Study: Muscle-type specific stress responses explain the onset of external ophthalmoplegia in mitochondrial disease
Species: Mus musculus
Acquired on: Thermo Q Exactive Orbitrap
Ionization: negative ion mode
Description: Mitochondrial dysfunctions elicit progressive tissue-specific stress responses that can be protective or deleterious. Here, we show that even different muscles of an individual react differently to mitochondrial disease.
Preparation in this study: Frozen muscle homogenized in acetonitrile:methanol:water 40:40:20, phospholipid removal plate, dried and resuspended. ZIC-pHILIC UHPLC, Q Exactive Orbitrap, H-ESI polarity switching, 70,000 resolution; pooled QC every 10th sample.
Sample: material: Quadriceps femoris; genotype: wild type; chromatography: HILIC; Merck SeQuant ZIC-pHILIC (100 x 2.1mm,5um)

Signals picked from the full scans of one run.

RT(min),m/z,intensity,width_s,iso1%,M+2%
12.15,229.012,2.6e5,23,-,-
12.19,305.069,4.9e5,11,-,-
12.23,611.146,6.5e5,12,-,-
12.25,59.014,2.8e6,8,-,-
12.25,60.999,1.8e6,7,-,-
12.29,80.965,6.0e5,7,-,-
12.29,115.040,2.6e5,8,-,-
12.35,61.005,7.4e6,5,-,-
12.39,124.007,2.2e5,9,-,-
12.43,59.985,4.4e5,42,-,-
12.45,103.041,3.4e5,37,-,-
12.49,165.041,5.4e5,25,-,-
12.49,74.025,3.6e5,8,-,-
12.51,209.030,1.0e6,26,-,-
12.53,103.015,5.4e5,36,-,-
12.56,61.006,8.7e6,5,-,-
12.58,60.998,1.6e6,19,-,-
12.62,75.009,5.2e5,25,-,-
12.62,62.013,4.4e5,21,-,-
12.64,336.016,3.2e6,10,8,-
12.64,227.202,2.3e5,13,-,-
12.66,167.504,8.5e5,7,-,-
12.68,88.988,6.7e5,23,-,-
12.68,101.061,4.8e5,66,-,-
12.68,143.108,3.0e5,29,-,-
12.70,138.971,3.7e5,7,-,-
12.72,59.014,3.0e6,52,-,-
12.72,173.009,2.9e6,5,-,-
12.72,74.025,3.4e5,32,-,-
12.74,61.005,8.6e6,7,-,-
12.78,129.019,2.2e6,12,-,-
12.80,194.928,8.1e6,8,-,-
12.80,173.009,6.8e6,10,8,-
12.80,196.923,7.0e5,10,-,-
12.82,85.030,5.7e5,16,-,-
12.84,98.956,5.8e5,11,-,-
12.88,60.999,1.3e6,14,-,-
12.88,60.021,3.8e5,134,-,-
12.92,191.015,3.8e5,11,-,-
12.98,163.061,2.8e5,12,-,-
